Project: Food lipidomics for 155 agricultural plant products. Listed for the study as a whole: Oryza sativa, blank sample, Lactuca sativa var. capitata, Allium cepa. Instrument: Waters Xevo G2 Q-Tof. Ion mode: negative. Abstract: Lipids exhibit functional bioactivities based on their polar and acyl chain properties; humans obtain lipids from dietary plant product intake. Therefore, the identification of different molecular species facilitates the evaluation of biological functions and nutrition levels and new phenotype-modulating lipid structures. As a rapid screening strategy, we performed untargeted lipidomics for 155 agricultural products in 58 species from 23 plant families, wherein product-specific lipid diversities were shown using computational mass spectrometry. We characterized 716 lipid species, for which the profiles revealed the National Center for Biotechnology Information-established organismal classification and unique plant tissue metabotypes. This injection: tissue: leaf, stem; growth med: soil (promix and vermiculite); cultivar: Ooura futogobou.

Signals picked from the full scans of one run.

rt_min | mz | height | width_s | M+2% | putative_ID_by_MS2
2.79 | 760.4765 | 2.9e3 | 4 | 15 |
2.80 | 757.4695 | 8.8e2 | 3 | - |
2.80 | 197.8085 | 7.6e2 | 9 | - |
2.82 | 459.3129 | 1.1e3 | 3 | - |
2.84 | 219.8453 | 8.1e2 | 3 | - |
2.88 | 695.4731 | 8.0e2 | 1 | - |
2.90 | 429.3021 | 5.9e3 | 3 | - |
2.91 | 255.2339 | 1.5e3 | 2 | - |
2.92 | 805.5080 | 7.8e2 | 1 | - |
2.94 | 774.4899 | 7.0e2 | 4 | - |
2.94 | 851.5163 | 3.7e3 | 4 | 28 |
2.94 | 833.5083 | 1.4e3 | 4 | - |
2.94 | 806.5182 | 1.2e3 | 3 | - |
2.94 | 903.4850 | 9.1e2 | 4 | - |
2.94 | 850.5069 | 6.9e2 | 5 | - |
2.95 | 176.8458 | 9.8e2 | 4 | - |
2.95 | 841.4916 | 1.7e3 | 3 | 56 |
2.96 | 868.5097 | 9.5e2 | 4 | - |
2.96 | 854.5188 | 7.1e2 | 2 | - |
2.97 | 825.4912 | 3.1e3 | 4 | 43 |
2.97 | 835.5236 | 8.4e3 | 4 | - |
2.97 | 789.5157 | 2.1e3 | 4 | 14 |
2.97 | 787.5023 | 1.4e3 | 4 | - |
2.97 | 887.4906 | 1.0e3 | 5 | - |
2.98 | 281.2483 | 9.0e2 | 3 | - |
3.00 | 178.8433 | 1.5e3 | 7 | - |
3.01 | 671.4623 | 8.0e2 | 2 | - |
3.01 | 695.4666 | 6.9e2 | 9 | - |
3.02 | 435.3119 | 2.3e3 | 3 | - |
3.04 | 835.5287 | 7.6e2 | 2 | - |
3.06 | 840.5522 | 6.7e2 | 4 | - |
3.07 | 823.4716 | 7.1e2 | 3 | - |
3.08 | 858.5548 | 4.0e3 | 4 | - |
3.08 | 842.5575 | 8.2e2 | 5 | - |
3.08 | 860.5648 | 8.2e2 | 4 | - |
3.09 | 859.5576 | 1.9e3 | 3 | - |
3.12 | 405.3026 | 1.3e4 | 3 | 6 | C25H41O4-
3.12 | 449.3644 | 1.6e3 | 4 | - |
3.14 | 835.5377 | 1.6e3 | 7 | - |
3.14 | 734.4785 | 6.7e2 | 3 | - |
